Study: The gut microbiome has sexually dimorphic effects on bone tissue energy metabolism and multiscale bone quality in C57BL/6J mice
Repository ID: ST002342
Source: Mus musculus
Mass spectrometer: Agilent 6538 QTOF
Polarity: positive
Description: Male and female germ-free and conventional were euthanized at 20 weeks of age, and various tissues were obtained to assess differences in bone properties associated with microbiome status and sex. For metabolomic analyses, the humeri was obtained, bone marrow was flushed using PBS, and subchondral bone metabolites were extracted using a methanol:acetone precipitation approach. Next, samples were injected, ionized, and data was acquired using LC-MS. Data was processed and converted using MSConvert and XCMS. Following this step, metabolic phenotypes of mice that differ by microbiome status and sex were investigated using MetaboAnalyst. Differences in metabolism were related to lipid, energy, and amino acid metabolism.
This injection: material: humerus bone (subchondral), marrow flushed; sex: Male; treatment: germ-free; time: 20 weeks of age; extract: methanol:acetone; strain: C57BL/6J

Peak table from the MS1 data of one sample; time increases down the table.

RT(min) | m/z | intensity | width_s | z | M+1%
6.70 | 148.110 | 4.9e3 | 78 | - | -
6.70 | 400.758 | 4.8e3 | 5 | - | -
6.70 | 810.522 | 4.3e3 | 5 | - | -
6.70 | 793.532 | 3.9e3 | 8 | - | -
6.73 | 380.117 | 2.8e3 | 8 | - | -
6.75 | 120.968 | 4.1e3 | 16 | - | -
6.77 | 126.089 | 1.9e3 | 31 | - | -
6.80 | 124.222 | 2.1e3 | 18 | - | -
6.80 | 124.253 | 2.0e3 | 14 | - | -
6.82 | 110.005 | 6.4e3 | 56 | - | -
6.82 | 116.970 | 3.0e3 | 108 | - | -
6.82 | 158.959 | 2.1e3 | 5 | - | -
6.86 | 126.997 | 5.2e3 | 41 | - | -
6.86 | 437.190 | 2.2e3 | 25 | - | -
6.89 | 226.948 | 1.8e3 | 10 | - | -
6.91 | 104.954 | 3.1e3 | 82 | - | -
6.91 | 124.191 | 2.3e3 | 18 | - | -
6.91 | 124.291 | 1.8e3 | 16 | - | -
6.93 | 140.540 | 2.4e3 | 8 | - | -
6.93 | 125.964 | 1.9e3 | 19 | - | -
6.95 | 562.318 | 5.5e3 | 5 | - | -
6.95 | 240.095 | 3.2e3 | 12 | - | -
6.95 | 124.256 | 2.0e3 | 25 | - | -
6.98 | 281.658 | 4.6e3 | 10 | - | -
6.98 | 305.154 | 2.2e3 | 25 | - | -
6.98 | 124.214 | 2.0e3 | 11 | - | -
7.00 | 510.352 | 4.7e3 | 5 | - | -
7.00 | 116.951 | 2.5e3 | 18 | - | -
7.02 | 314.027 | 6.4e3 | 11 | - | -
7.02 | 534.291 | 5.8e3 | 7 | - | -
7.02 | 542.311 | 4.4e3 | 11 | - | -
7.02 | 459.241 | 3.7e3 | 7 | - | -
7.02 | 596.257 | 3.5e3 | 5 | - | -
7.02 | 239.234 | 3.2e3 | 5 | - | -
7.02 | 148.529 | 2.7e3 | 8 | - | -
7.02 | 237.987 | 1.9e3 | 7 | - | -
7.05 | 316.021 | 2.3e3 | 5 | - | -
7.05 | 124.229 | 2.1e3 | 22 | - | -
7.07 | 102.940 | 2.1e3 | 23 | - | -
7.09 | 139.984 | 1.9e3 | 41 | - | -
7.09 | 124.280 | 1.7e3 | 7 | - | -
7.11 | 623.864 | 6.1e3 | 7 | 2 | 56
7.11 | 425.224 | 5.3e3 | 8 | - | -
7.11 | 124.342 | 1.6e3 | 7 | - | -
7.14 | 128.960 | 5.1e3 | 127 | - | -
7.14 | 305.148 | 2.2e3 | 15 | - | -
7.16 | 506.353 | 4.4e3 | 5 | - | -
7.16 | 131.959 | 2.3e3 | 86 | - | -
7.16 | 124.191 | 1.9e3 | 18 | - | -
7.16 | 122.141 | 1.6e3 | 67 | - | -
7.18 | 246.857 | 1.8e3 | 14 | - | -
7.20 | 162.943 | 1.9e3 | 20 | - | -
7.20 | 222.854 | 1.9e3 | 12 | - | -
7.20 | 124.295 | 1.7e3 | 20 | - | -
7.23 | 262.918 | 2.3e3 | 14 | - | -
7.25 | 217.103 | 4.0e3 | 15 | - | -
7.29 | 175.118 | 5.2e3 | 40 | - | -
7.29 | 113.939 | 3.8e3 | 18 | - | -
7.29 | 645.875 | 3.8e3 | 5 | - | -
7.29 | 160.947 | 3.7e3 | 57 | - | -
7.32 | 439.900 | 5.1e3 | 7 | 3 | 80
7.32 | 220.100 | 4.6e3 | 26 | - | -
7.32 | 146.064 | 2.3e3 | 11 | - | -
7.32 | 308.841 | 1.4e3 | 12 | - | -
7.34 | 226.152 | 2.4e3 | 7 | - | -
7.34 | 116.069 | 2.2e3 | 22 | - | -
7.34 | 198.121 | 2.0e3 | 22 | - | -
7.36 | 167.152 | 2.0e3 | 14 | - | -
7.36 | 101.114 | 1.8e3 | 14 | - | -
7.36 | 193.928 | 1.8e3 | 11 | - | -
7.36 | 234.880 | 1.5e3 | 11 | - | -
7.39 | 232.886 | 2.5e3 | 108 | - | -
7.39 | 288.918 | 2.4e3 | 128 | - | -
7.39 | 305.154 | 1.9e3 | 19 | - | -
7.39 | 282.902 | 1.9e3 | 18 | - | -
7.39 | 130.998 | 1.6e3 | 8 | - | -
7.41 | 143.995 | 6.0e3 | 142 | - | -
7.41 | 130.155 | 2.0e3 | 30 | - | -
7.41 | 126.089 | 1.9e3 | 37 | - | -
7.41 | 182.958 | 1.7e3 | 15 | - | -
7.43 | 162.916 | 6.0e3 | 104 | - | -
7.43 | 144.990 | 1.8e3 | 10 | - | -
7.45 | 116.947 | 3.4e3 | 16 | - | -
7.45 | 124.160 | 2.8e3 | 7 | - | -
7.45 | 221.874 | 2.3e3 | 68 | - | -
7.48 | 124.229 | 1.7e3 | 10 | - | -
7.50 | 670.365 | 6.6e3 | 7 | 2 | 53
7.50 | 206.885 | 2.5e3 | 26 | - | -
7.50 | 133.964 | 2.4e3 | 46 | - | -
7.50 | 158.946 | 2.0e3 | 33 | - | -
7.52 | 454.572 | 3.9e3 | 7 | - | -
7.52 | 100.932 | 2.5e3 | 11 | - | -
7.52 | 220.932 | 2.3e3 | 22 | - | -
7.52 | 226.158 | 2.3e3 | 15 | - | -
7.52 | 162.939 | 2.0e3 | 49 | - | -
7.54 | 453.157 | 3.1e3 | 26 | - | -
7.54 | 324.886 | 2.2e3 | 54 | - | -
7.57 | 231.905 | 5.7e3 | 116 | - | -
7.57 | 113.939 | 4.2e3 | 69 | - | -
7.57 | 256.902 | 2.8e3 | 104 | - | -
7.57 | 101.990 | 2.4e3 | 257 | - | -
7.57 | 236.851 | 1.8e3 | 42 | - | -
7.59 | 120.968 | 6.2e3 | 18 | - | -
7.59 | 125.984 | 4.1e3 | 64 | - | -
7.59 | 144.923 | 2.5e3 | 29 | - | -
7.59 | 110.970 | 1.7e3 | 15 | - | -
7.61 | 142.974 | 6.4e3 | 123 | - | -
7.61 | 220.875 | 3.3e3 | 57 | - | -
7.61 | 149.935 | 2.2e3 | 30 | - | -
7.64 | 292.869 | 2.7e3 | 27 | - | -
7.64 | 124.160 | 2.5e3 | 8 | - | -
7.64 | 308.841 | 1.3e3 | 12 | - | -
7.66 | 141.953 | 5.4e3 | 69 | - | -
7.66 | 234.880 | 2.0e3 | 10 | - | -
7.66 | 111.965 | 1.9e3 | 14 | - | -
7.68 | 318.871 | 3.0e3 | 72 | - | -
7.68 | 108.961 | 2.7e3 | 16 | - | -
7.68 | 282.897 | 1.9e3 | 10 | - | -
7.68 | 1259.929 | 1.1e3 | 11 | - | -
7.70 | 123.962 | 6.2e3 | 104 | - | -
7.70 | 214.136 | 5.2e3 | 240 | - | -
7.70 | 140.915 | 4.5e3 | 59 | - | -
7.70 | 692.378 | 4.3e3 | 5 | 2 | 70
7.70 | 469.252 | 4.2e3 | 7 | 3 | 58
7.70 | 197.891 | 2.6e3 | 84 | - | -
7.70 | 295.188 | 1.7e3 | 30 | - | -
7.70 | 124.210 | 1.5e3 | 12 | - | -
7.70 | 184.883 | 1.5e3 | 10 | - | -
7.73 | 144.927 | 3.4e3 | 15 | - | -
7.73 | 100.928 | 2.9e3 | 178 | - | -
7.75 | 305.154 | 2.4e3 | 64 | - | -
7.75 | 220.932 | 2.2e3 | 29 | - | -
7.75 | 112.898 | 1.8e3 | 14 | - | -
7.75 | 437.183 | 1.8e3 | 8 | - | -
7.75 | 124.303 | 1.2e3 | 11 | - | -
7.75 | 124.361 | 1.2e3 | 7 | - | -
7.79 | 160.982 | 4.7e3 | 217 | - | -
7.79 | 220.860 | 3.0e3 | 45 | - | -
7.79 | 116.947 | 2.9e3 | 72 | - | -
7.79 | 124.163 | 2.6e3 | 29 | - | -
7.79 | 161.977 | 2.2e3 | 26 | - | -
7.82 | 115.956 | 6.5e3 | 10 | - | -
7.82 | 205.905 | 4.5e3 | 82 | - | -
7.82 | 130.155 | 1.7e3 | 10 | - | -
7.86 | 136.057 | 2.2e3 | 22 | - | -
7.86 | 437.190 | 1.8e3 | 27 | - | -
7.89 | 110.941 | 5.5e3 | 101 | - | -
7.89 | 248.893 | 2.9e3 | 163 | - | -
7.89 | 144.923 | 2.4e3 | 29 | - | -
7.89 | 714.394 | 2.0e3 | 5 | - | -
7.89 | 262.918 | 2.0e3 | 155 | - | -
7.91 | 115.960 | 5.8e3 | 16 | - | -
7.91 | 178.884 | 4.2e3 | 54 | - | -
7.91 | 109.073 | 2.7e3 | 49 | - | -
7.91 | 127.001 | 2.1e3 | 10 | - | -
7.91 | 124.245 | 1.5e3 | 8 | - | -
7.93 | 136.906 | 2.3e3 | 27 | - | -
7.93 | 226.152 | 2.0e3 | 46 | - | -
7.93 | 280.020 | 1.7e3 | 19 | - | -
7.93 | 413.261 | 1.7e3 | 14 | - | -
7.93 | 339.938 | 1.6e3 | 15 | - | -
7.95 | 254.965 | 3.5e3 | 25 | - | -
7.95 | 322.946 | 2.7e3 | 31 | - | -
7.95 | 139.121 | 2.6e3 | 12 | - | -
7.98 | 102.937 | 3.1e3 | 139 | - | -
7.98 | 334.841 | 2.2e3 | 34 | - | -
7.98 | 295.188 | 1.8e3 | 20 | - | -
7.98 | 124.315 | 1.4e3 | 16 | - | -
8.00 | 338.919 | 2.3e3 | 26 | - | -
8.00 | 124.202 | 1.6e3 | 12 | - | -
8.00 | 292.869 | 1.6e3 | 16 | - | -
8.02 | 223.030 | 4.5e3 | 30 | - | -
8.02 | 102.923 | 4.2e3 | 33 | - | -
8.02 | 166.128 | 2.8e3 | 20 | - | -
8.02 | 114.088 | 1.8e3 | 15 | - | -
8.02 | 111.965 | 1.8e3 | 15 | - | -
8.04 | 498.596 | 3.7e3 | 7 | - | -
8.04 | 295.147 | 2.4e3 | 68 | - | -
8.04 | 130.084 | 2.3e3 | 31 | - | -
8.04 | 116.102 | 2.2e3 | 7 | - | -
8.04 | 123.007 | 2.1e3 | 226 | - | -
8.04 | 125.964 | 1.9e3 | 19 | - | -
8.04 | 144.990 | 1.5e3 | 12 | - | -
8.07 | 198.121 | 1.5e3 | 15 | - | -
8.09 | 147.087 | 6.3e3 | 306 | - | -
8.09 | 193.923 | 2.4e3 | 8 | - | -
8.11 | 123.139 | 3.1e3 | 16 | - | -
8.11 | 124.299 | 1.3e3 | 10 | - | -
8.13 | 120.964 | 5.8e3 | 33 | - | -
8.16 | 156.074 | 2.9e3 | 53 | - | -
8.18 | 141.957 | 5.9e3 | 20 | - | -
8.18 | 174.143 | 5.1e3 | 188 | - | -
8.18 | 186.898 | 1.4e3 | 16 | - | -
8.20 | 217.103 | 4.2e3 | 76 | - | -
8.23 | 201.883 | 3.3e3 | 116 | - | -
8.23 | 513.610 | 3.2e3 | 8 | - | -
8.23 | 124.160 | 2.4e3 | 22 | - | -
8.23 | 135.923 | 2.0e3 | 30 | - | -
8.23 | 124.284 | 1.2e3 | 7 | - | -
8.25 | 111.943 | 5.4e3 | 14 | - | -
